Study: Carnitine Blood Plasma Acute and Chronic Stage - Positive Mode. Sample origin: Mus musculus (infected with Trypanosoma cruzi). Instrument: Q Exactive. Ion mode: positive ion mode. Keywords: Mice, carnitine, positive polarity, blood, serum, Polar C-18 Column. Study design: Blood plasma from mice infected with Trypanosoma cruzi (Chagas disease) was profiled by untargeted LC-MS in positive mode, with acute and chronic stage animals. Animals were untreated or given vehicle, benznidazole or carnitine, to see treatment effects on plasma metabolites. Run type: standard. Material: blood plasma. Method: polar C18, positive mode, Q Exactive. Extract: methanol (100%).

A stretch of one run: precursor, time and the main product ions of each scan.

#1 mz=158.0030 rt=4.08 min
(125.0026, 100); (97.0080, 65); (106.9922, 63); (78.9975, 23); (116.9617, 21); (75.9360, 18); (134.9724, 16); (130.0080, 9); (148.0185, 9); (93.9463, 8); (120.0239, 7); (112.0758, 5); (74.9381, 4); (115.9642, 4); (158.0031, 3); (60.9872, 2); (113.0600, 2); (126.0437, 2); (111.9568, 2); (74.0243, 1); (70.0658, 1); (95.0859, 1)

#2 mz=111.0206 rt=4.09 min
(88.0047, 100); (97.0099, 52); (78.9996, 5); (106.0149, 5); (100.0117, 3); (56.9655, 2); (77.0132, 1); (68.0079, 1); (57.9355, 1)

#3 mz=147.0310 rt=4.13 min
(124.0150, 100); (123.9646, 28); (147.0316, 17); (56.9656, 13); (64.9279, 12); (142.0258, 8); (97.0079, 7); (122.0194, 5); (78.9977, 5); (67.0549, 5); (124.0468, 3); (109.1017, 3); (91.0549, 2); (105.9545, 2); (119.0856, 2); (60.9875, 2)

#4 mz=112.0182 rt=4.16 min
(89.0023, 100); (98.0077, 58); (100.0113, 7); (88.0047, 4); (77.0133, 4); (79.9969, 4); (97.0100, 3); (112.0180, 3); (107.0128, 3); (70.9584, 3); (59.9310, 2); (101.0112, 2); (68.0082, 2); (70.0658, 1)

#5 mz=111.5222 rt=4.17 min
(88.0047, 100); (97.0100, 50); (89.0024, 49); (98.0076, 31); (100.0113, 9); (77.0133, 7); (56.9655, 4); (78.9995, 2); (57.9356, 2); (79.9972, 1); (56.0504, 1); (107.0127, 1); (102.9659, 1)

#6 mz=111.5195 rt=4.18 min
(88.0047, 100); (97.0100, 57); (89.0024, 54); (98.0076, 28); (100.0118, 7); (77.0134, 5); (56.9656, 4); (68.0081, 4); (78.9995, 2); (106.0153, 2); (98.9618, 2); (57.9356, 2); (70.9586, 2); (107.0128, 2); (79.9971, 2); (100.9581, 1); (84.0816, 1); (70.0658, 1); (86.0188, 1)

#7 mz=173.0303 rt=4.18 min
(122.0194, 100); (150.0142, 98); (132.0037, 40); (99.0037, 31); (173.0300, 14); (145.0352, 9); (149.9800, 7); (148.9771, 6); (130.9664, 6); (131.9680, 6); (104.0090, 5); (89.9403, 5); (107.9508, 5); (80.9931, 4); (97.0081, 4); (125.9611, 3); (72.9379, 3); (90.9480, 3); (78.9976, 2); (71.9301, 2); (108.9511, 2); (90.9414, 2)

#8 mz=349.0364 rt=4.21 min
(349.0362, 100); (326.0417, 4); (306.3797, 2); (181.9594, 2); (339.8040, 2); (186.2278, 2)

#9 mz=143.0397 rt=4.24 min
(120.0238, 100); (97.0081, 36); (138.0342, 19); (118.9672, 16); (78.9975, 13); (102.0131, 12); (69.0340, 9); (97.0652, 4); (60.9872, 3); (55.0548, 3); (60.9584, 2); (119.9677, 2); (72.0812, 2); (97.0287, 2); (79.8936, 2); (125.9661, 2); (129.0327, 2); (55.0186, 2)

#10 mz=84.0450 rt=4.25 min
(84.0450, 100); (56.0503, 18)

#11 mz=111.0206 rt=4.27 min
(88.0047, 100); (97.0099, 51); (106.0150, 4); (100.0115, 4); (78.9995, 3); (71.0597, 2); (57.9356, 1)

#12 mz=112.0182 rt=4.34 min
(89.0023, 100); (98.0076, 61); (88.0047, 7); (100.0113, 6); (79.9969, 5); (97.0101, 3); (112.0182, 3); (77.0133, 3); (107.0126, 2); (70.0657, 2); (59.9309, 2); (70.9585, 2); (56.9655, 2)

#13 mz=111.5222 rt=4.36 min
(88.0047, 100); (97.0099, 54); (89.0024, 53); (98.0076, 26); (100.0111, 8); (78.9992, 5); (106.0151, 3); (77.0134, 3); (57.9355, 3); (56.9655, 2); (107.0129, 1); (79.9973, 1); (91.0062, 1)

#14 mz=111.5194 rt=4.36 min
(88.0047, 100); (97.0099, 57); (89.0023, 55); (98.0076, 27); (100.0113, 11); (77.0133, 4); (56.9655, 4); (106.0151, 3); (57.9355, 3); (78.9992, 2); (107.0126, 2); (98.9619, 1); (79.9971, 1); (70.0656, 1)

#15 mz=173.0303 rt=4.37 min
(122.0194, 100); (150.0141, 93); (132.0036, 39); (99.0036, 32); (173.0300, 13); (145.0352, 9); (148.9771, 7); (149.9789, 7); (107.9507, 6); (130.9666, 6); (104.0089, 5); (131.9680, 5); (80.9931, 5); (89.9403, 4); (97.0081, 4); (72.9377, 4); (125.9611, 3); (149.9406, 2); (78.9974, 2); (108.9512, 2); (90.9035, 2); (90.9479, 2)

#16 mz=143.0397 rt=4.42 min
(120.0238, 100); (97.0080, 34); (118.9675, 25); (138.0345, 18); (78.9977, 15); (102.0134, 8); (125.0233, 7); (69.0341, 7); (60.9871, 4); (97.0285, 3); (72.0815, 3); (59.9308, 3); (60.9585, 3); (119.9678, 2); (116.9518, 2); (97.0648, 2); (83.0861, 2); (90.0848, 2); (70.0656, 2)

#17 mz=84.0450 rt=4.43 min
(84.0449, 100); (56.0502, 18)

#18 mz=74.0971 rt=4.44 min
(74.0970, 100); (56.0502, 24); (57.0343, 9); (57.0706, 2); (57.0455, 1)

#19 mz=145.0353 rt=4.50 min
(122.0194, 100); (97.0080, 11); (121.9664, 11); (145.0353, 10); (78.9976, 7); (62.9297, 5); (104.0090, 4); (60.9871, 4); (140.0298, 4); (99.0445, 4); (84.9601, 2); (71.0498, 2); (100.1125, 1); (120.0237, 1); (103.9557, 1); (99.0038, 1)

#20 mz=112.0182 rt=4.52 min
(89.0023, 100); (98.0076, 53); (100.0112, 6); (79.9968, 4); (88.0048, 4); (107.0128, 3); (112.0182, 3); (77.0134, 3); (70.9584, 2); (97.0098, 2); (101.0115, 2); (59.9308, 2)

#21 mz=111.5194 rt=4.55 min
(88.0047, 100); (97.0099, 58); (89.0024, 48); (98.0076, 30); (100.0113, 10); (78.9994, 5); (106.0151, 4); (57.9356, 3); (77.0133, 2); (79.9970, 2); (56.9655, 2); (98.9613, 1)

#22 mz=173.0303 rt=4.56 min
(122.0194, 100); (150.0142, 95); (132.0037, 40); (99.0037, 29); (173.0300, 15); (145.0353, 9); (149.9796, 7); (107.9508, 6); (104.0089, 6); (131.9684, 5); (148.9771, 5); (130.9667, 5); (80.9932, 4); (89.9403, 4); (97.0080, 4); (72.9377, 3); (90.9482, 3); (125.9611, 2); (108.9516, 2); (90.9410, 2); (71.9298, 2); (78.9977, 2)

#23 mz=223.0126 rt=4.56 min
(176.9806, 100); (199.9966, 73); (73.0290, 12); (194.9915, 12); (181.9858, 8); (158.9701, 6); (89.0602, 5); (174.9848, 4); (223.0129, 3); (195.1233, 2)

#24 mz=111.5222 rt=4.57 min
(88.0047, 100); (97.0100, 57); (89.0024, 55); (98.0076, 28); (100.0110, 7); (106.0152, 4); (77.0135, 4); (78.9996, 4); (56.9655, 3); (57.9357, 2); (107.0128, 1); (98.9619, 1); (79.9972, 1); (83.0610, 1)

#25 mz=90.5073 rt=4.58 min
(72.0814, 100); (56.9656, 25); (60.0452, 6); (73.9046, 6)

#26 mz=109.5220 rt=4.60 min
(87.0045, 100); (96.0097, 14); (77.9993, 12); (98.0140, 6); (72.9379, 4); (74.9980, 4); (86.0068, 4); (67.0550, 3); (82.0654, 3); (69.0452, 2); (90.9482, 2); (71.9409, 2)

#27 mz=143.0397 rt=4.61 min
(120.0237, 100); (97.0081, 29); (118.9675, 21); (138.0343, 17); (102.0133, 16); (69.0340, 13); (78.9974, 10); (125.0234, 8); (60.9583, 5); (55.0549, 5); (97.0285, 4); (59.9309, 4); (60.9871, 4); (119.9678, 4); (116.9519, 2); (97.0651, 2); (62.9813, 2)

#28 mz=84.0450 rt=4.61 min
(84.0449, 100); (56.0502, 20)

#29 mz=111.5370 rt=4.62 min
(88.0047, 100); (89.0023, 83); (98.0076, 52); (97.0099, 49); (100.0113, 19); (77.0133, 5); (78.9992, 4); (79.9971, 3); (107.0129, 3); (57.9355, 2); (106.0153, 2); (56.9655, 1); (70.9584, 1); (68.0084, 1); (98.9616, 1)

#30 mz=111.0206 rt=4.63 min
(88.0047, 100); (97.0099, 50); (100.0114, 5); (78.9995, 3); (106.0153, 3); (111.0204, 3); (70.9151, 2); (98.9617, 1)

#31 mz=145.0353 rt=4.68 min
(122.0194, 100); (145.0352, 13); (121.9664, 12); (97.0080, 11); (78.9976, 6); (62.9298, 5); (104.0089, 4); (99.0445, 4); (140.0298, 4); (60.9872, 4); (100.1126, 2); (84.9603, 2); (120.0237, 2); (103.9559, 2); (71.0497, 1); (99.0035, 1)

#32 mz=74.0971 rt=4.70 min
(74.0970, 100); (56.0502, 24); (57.0342, 9); (57.0705, 2)

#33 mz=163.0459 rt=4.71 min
(140.0298, 100); (139.9822, 68); (163.0459, 55); (116.9664, 38); (80.9456, 21); (122.0194, 9); (138.0342, 6); (98.9559, 6); (121.9573, 4); (145.0648, 4); (117.0699, 4); (84.9601, 2); (56.9655, 1); (107.0862, 1)

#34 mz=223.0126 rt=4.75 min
(176.9805, 100); (199.9965, 74); (73.0290, 14); (194.9912, 12); (181.9858, 9); (158.9701, 8); (89.0600, 4); (174.9843, 4); (223.0128, 3); (133.0857, 1); (195.1228, 1)

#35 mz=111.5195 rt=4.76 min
(88.0047, 100); (97.0099, 54); (89.0023, 53); (98.0076, 29); (100.0114, 9); (78.9995, 4); (57.9356, 1); (67.9905, 1); (56.9654, 1); (68.0081, 1); (107.0128, 1); (79.9972, 1)

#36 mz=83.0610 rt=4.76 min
(83.0609, 100); (71.4222, 11); (55.0549, 7); (65.1551, 7); (76.5979, 6); (57.9710, 6); (50.4368, 6)

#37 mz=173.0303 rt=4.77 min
(122.0194, 100); (150.0142, 95); (132.0037, 39); (99.0037, 31); (173.0299, 16); (145.0353, 11); (149.9798, 7); (148.9768, 6); (104.0090, 6); (130.9664, 5); (107.9508, 5); (80.9931, 5); (131.9680, 5); (97.0081, 5); (89.9402, 4); (125.9610, 3); (90.9478, 3); (78.9976, 3); (72.9377, 2); (108.9512, 2); (149.9403, 2); (71.9298, 2)

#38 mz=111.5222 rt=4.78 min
(88.0047, 100); (89.0023, 55); (97.0099, 49); (98.0076, 28); (100.0115, 12); (78.9995, 3); (57.9355, 2); (106.0153, 1); (67.9905, 1); (56.9656, 1); (91.0065, 1); (79.9970, 1); (59.9310, 1)

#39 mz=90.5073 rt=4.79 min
(72.0815, 100); (56.9656, 13); (76.7130, 7); (58.4919, 6); (52.6005, 6)

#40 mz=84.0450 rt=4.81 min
(84.0449, 100); (56.0502, 20)

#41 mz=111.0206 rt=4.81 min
(88.0047, 100); (97.0099, 62); (78.9993, 6); (100.0115, 5); (106.0152, 4); (71.0592, 1); (98.9619, 1); (111.0207, 1)

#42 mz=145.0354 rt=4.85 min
(122.0194, 100); (145.0353, 14); (121.9664, 14); (97.0080, 12); (62.9298, 7); (78.9976, 6); (99.0445, 5); (104.0088, 5); (140.0298, 4); (60.9872, 3); (100.1124, 2); (103.9560, 2); (84.9601, 2); (99.0036, 2); (71.0498, 1); (120.0238, 1); (80.9934, 1); (127.0391, 1)

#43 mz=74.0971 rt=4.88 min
(74.0970, 100); (56.0503, 21); (57.0343, 8); (57.0706, 2); (70.6812, 1); (57.0455, 1)

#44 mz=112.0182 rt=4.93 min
(89.0023, 100); (98.0076, 54); (100.0112, 8); (88.0046, 5); (79.9969, 5); (112.0182, 4); (97.0099, 4); (107.0128, 2)

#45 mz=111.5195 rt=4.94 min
(88.0047, 100); (97.0099, 56); (89.0023, 50); (98.0076, 25); (100.0110, 10); (78.9997, 4); (77.0135, 3); (106.0152, 3); (79.9968, 3); (57.9355, 2); (98.9617, 1); (68.0082, 1)

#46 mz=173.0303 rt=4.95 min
(122.0194, 100); (150.0141, 96); (132.0036, 40); (99.0036, 33); (173.0299, 17); (145.0352, 10); (149.9788, 7); (130.9664, 6); (148.9768, 6); (131.9684, 6); (104.0087, 5); (107.9508, 4); (80.9931, 4); (97.0080, 4); (89.9403, 4); (72.9377, 3); (125.9609, 3); (108.9512, 2); (90.9480, 2); (71.9298, 2); (78.9976, 2); (90.9035, 2)

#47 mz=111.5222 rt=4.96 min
(88.0047, 100); (89.0023, 59); (97.0099, 56); (98.0075, 36); (100.0111, 11); (78.9994, 5); (77.0134, 5); (107.0128, 3); (106.0152, 3); (98.9616, 2); (56.9656, 2); (79.9969, 1); (57.9355, 1); (91.0064, 1)

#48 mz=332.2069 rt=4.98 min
(285.8523, 100); (308.8683, 79); (286.8610, 24); (303.8619, 14); (308.8992, 9); (290.8594, 7); (138.8493, 7); (265.7376, 6); (63.9479, 6); (197.7625, 5)

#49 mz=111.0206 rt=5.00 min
(88.0047, 100); (97.0099, 53); (78.9993, 5); (100.0114, 5); (106.0151, 5); (111.0206, 4); (57.9355, 2); (71.0621, 1)

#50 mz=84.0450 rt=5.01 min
(84.0449, 100); (56.0502, 19); (70.8785, 1)

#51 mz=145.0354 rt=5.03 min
(122.0194, 100); (145.0353, 16); (121.9664, 15); (97.0080, 11); (78.9976, 7); (62.9298, 7); (99.0444, 4); (140.0299, 4); (104.0087, 4); (60.9872, 4); (100.1127, 2); (103.9562, 2); (71.0498, 2); (120.0238, 2); (84.9601, 2); (99.0036, 1); (80.9934, 1)

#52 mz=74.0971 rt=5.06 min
(74.0970, 100); (56.0502, 19); (57.0342, 9); (57.0706, 2)

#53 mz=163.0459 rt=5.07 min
(140.0298, 100); (139.9822, 58); (163.0459, 55); (116.9664, 27); (80.9456, 18); (122.0192, 8); (138.0342, 7); (98.9559, 5); (105.0340, 4); (121.9569, 4); (80.9308, 3); (84.9601, 2); (117.0695, 2)

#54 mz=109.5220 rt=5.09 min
(87.0045, 100); (96.0097, 14); (77.9993, 12); (98.0141, 6); (74.9983, 4); (72.9377, 4); (67.0550, 3); (86.0068, 3); (82.0657, 3); (90.9480, 3); (69.0453, 2); (89.0086, 2); (71.9410, 1)

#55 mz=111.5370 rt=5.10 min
(89.0023, 100); (88.0047, 99); (97.0099, 63); (98.0076, 58); (100.0113, 24); (79.9972, 6); (107.0126, 3); (91.0063, 3); (56.9654, 2); (69.0453, 2); (77.0135, 1); (68.0082, 1); (98.9617, 1); (86.0188, 1); (70.9581, 1); (60.0450, 1); (97.9360, 1)

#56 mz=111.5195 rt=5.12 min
(88.0047, 100); (97.0099, 53); (89.0023, 53); (98.0077, 29); (100.0114, 14); (78.9996, 3); (77.0135, 3); (56.9656, 1); (106.0151, 1); (57.9355, 1); (79.9972, 1); (98.9619, 1)

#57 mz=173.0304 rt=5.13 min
(122.0194, 100); (150.0142, 99); (132.0036, 42); (99.0037, 29); (173.0299, 16); (145.0353, 12); (149.9798, 7); (148.9770, 6); (104.0090, 6); (130.9667, 5); (131.9685, 5); (107.9507, 4); (80.9931, 4); (89.9404, 4); (97.0080, 3); (78.9976, 3); (72.9377, 3); (125.9612, 3); (149.9406, 2); (71.9299, 2); (108.9517, 2); (90.9035, 2)

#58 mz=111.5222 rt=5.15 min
(88.0047, 100); (97.0100, 55); (89.0024, 47); (98.0076, 31); (100.0115, 14); (78.9996, 3); (106.0151, 3); (71.0548, 2); (77.0133, 2); (57.9356, 1)

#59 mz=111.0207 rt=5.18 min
(88.0047, 100); (97.0099, 56); (100.0113, 6); (78.9993, 5); (106.0151, 3); (98.9619, 2); (111.0206, 1)

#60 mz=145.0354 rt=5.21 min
(122.0194, 100); (121.9663, 18); (145.0352, 16); (97.0080, 12); (62.9298, 8); (78.9976, 5); (140.0300, 4); (99.0444, 4); (104.0088, 4); (60.9872, 4); (100.1122, 2); (103.9561, 2); (84.9604, 2); (120.0238, 2); (99.0038, 2); (71.0499, 1)

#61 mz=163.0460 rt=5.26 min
(140.0298, 100); (163.0459, 57); (139.9822, 50); (116.9664, 27); (80.9456, 18); (122.0194, 7); (138.0343, 6); (121.9572, 6); (98.9559, 5); (69.9940, 3); (84.9599, 3); (105.0338, 3); (145.0643, 1); (93.0700, 1); (107.0854, 1)

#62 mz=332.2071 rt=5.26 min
(285.8533, 100); (308.8690, 61); (303.8627, 10); (308.8998, 10); (267.8430, 8); (286.8615, 8); (87.9279, 7); (87.0769, 5); (206.1673, 5); (283.8593, 5); (221.9567, 5); (273.7540, 5)

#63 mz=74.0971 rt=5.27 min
(74.0970, 100); (56.0502, 19); (57.0342, 8); (57.0706, 2)
